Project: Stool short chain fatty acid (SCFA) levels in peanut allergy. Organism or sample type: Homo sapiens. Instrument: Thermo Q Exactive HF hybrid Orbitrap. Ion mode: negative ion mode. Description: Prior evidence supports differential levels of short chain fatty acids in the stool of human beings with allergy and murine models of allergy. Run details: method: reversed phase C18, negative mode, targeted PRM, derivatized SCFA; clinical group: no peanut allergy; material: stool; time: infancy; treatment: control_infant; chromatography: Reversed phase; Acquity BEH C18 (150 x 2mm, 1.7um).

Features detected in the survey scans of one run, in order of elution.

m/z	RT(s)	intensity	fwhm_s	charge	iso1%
453.9274	451	5.9e3	4	-	-
298.8879	452	6.0e3	13	-	-
194.9664	452	5.9e3	19	-	-
174.9144	452	2.3e4	3	-	-
235.8612	452	1.3e4	8	-	-
180.9290	452	1.2e4	8	-	-
349.0797	452	1.1e4	3	-	-
292.8709	452	5.2e3	6	-	-
434.8738	452	5.1e3	10	-	-
305.9181	453	1.4e4	66	-	-
199.8989	453	8.2e3	2	-	-
196.9436	453	5.2e3	4	-	-
203.1478	453	3.0e4	3	1	13
271.1360	453	5.1e3	3	-	-
207.8366	454	1.8e4	53	-	-
172.8674	454	5.6e3	13	-	-
179.0345	454	9.4e3	30	-	-
209.8336	454	5.9e3	35	-	-
180.9121	454	5.7e3	18	-	-
196.0248	454	8.0e3	6	-	-
168.0021	455	7.4e3	16	-	-
215.0098	455	1.8e4	4	-	-
367.0724	455	1.5e4	3	-	-
376.1682	455	9.3e3	2	-	-
417.9259	455	8.0e3	10	-	-
171.0195	455	5.3e3	13	-	-
174.9970	455	2.2e4	5	-	-
182.9211	455	1.3e4	8	-	-
235.9911	455	1.2e4	5	-	-
181.0163	455	1.1e4	4	-	-
199.8989	455	8.5e3	2	-	-
411.8555	455	6.0e3	49	-	-
220.9128	455	5.5e3	11	-	-
313.0715	456	7.5e3	3	-	-
277.0946	456	1.8e4	3	-	-
365.8898	456	8.5e3	25	-	-
323.1003	456	7.9e3	3	-	-
326.1556	456	7.2e3	3	-	-
332.0935	456	6.4e3	2	-	-
491.1181	456	5.6e3	3	-	-
382.9122	456	5.0e3	6	-	-
174.9145	456	2.4e4	4	-	-
235.8619	456	1.3e4	24	-	-
199.0973	456	7.6e3	24	-	-
300.9197	456	6.4e3	7	-	-
366.8880	456	5.5e3	4	-	-
237.9078	456	5.3e3	5	-	-
340.0905	457	1.2e4	3	-	-
206.0570	457	1.7e4	3	-	-
436.8779	457	1.6e4	134	-	-
182.9215	457	1.4e4	2	-	-
329.0745	457	1.3e4	3	-	-
356.8313	457	9.9e3	65	-	-
199.8993	457	9.4e3	2	-	-
415.8674	457	6.8e3	13	-	-
180.8125	457	6.1e3	18	-	-
364.9673	457	5.2e3	2	-	-
209.9352	457	1.3e4	67	-	-
334.0664	457	6.3e3	3	-	-
295.8822	457	5.9e3	22	-	-
362.9699	457	5.5e3	1	-	-
183.9127	457	5.0e3	4	-	-
268.0945	457	8.1e3	2	-	-
256.9374	457	5.7e3	28	-	-
180.0410	458	6.3e3	15	-	-
162.8384	458	6.1e3	63	-	-
270.9490	458	5.1e3	1	-	-
308.9075	458	6.7e3	15	-	-
423.8437	459	6.6e3	9	-	-
191.1074	459	5.8e3	35	-	-
237.9562	459	5.3e3	19	-	-
199.0585	459	5.1e3	4	-	-
289.0938	459	1.1e4	6	-	-
300.0842	459	6.4e3	3	-	-
193.9264	459	6.1e3	44	-	-
236.0963	460	5.7e3	3	-	-
324.8593	460	7.2e3	63	-	-
323.9009	460	5.6e3	17	-	-
434.8739	460	5.0e3	5	-	-
156.9869	460	5.5e3	18	-	-
284.9324	460	5.2e3	23	-	-
235.9911	460	1.1e4	7	-	-
181.0162	460	9.6e3	7	-	-
207.9845	460	5.1e3	6	-	-
174.9969	461	2.0e4	7	-	-
357.0696	461	1.2e4	3	-	-
340.0792	461	9.4e3	3	-	-
408.0669	461	6.4e3	2	-	-
420.8604	461	6.0e3	5	-	-
243.0114	461	5.6e3	7	-	-
330.0506	461	5.6e3	2	-	-
294.0738	461	2.3e4	3	-	-
265.8903	461	1.5e4	67	-	-
400.9100	462	6.9e3	35	-	-
294.9823	462	6.7e3	5	-	-
216.9666	462	5.4e3	11	-	-
392.8472	462	5.2e3	2	-	-
367.0724	463	2.7e4	2	1	22
182.9214	463	1.2e4	6	-	-
199.8991	463	9.3e3	9	-	-
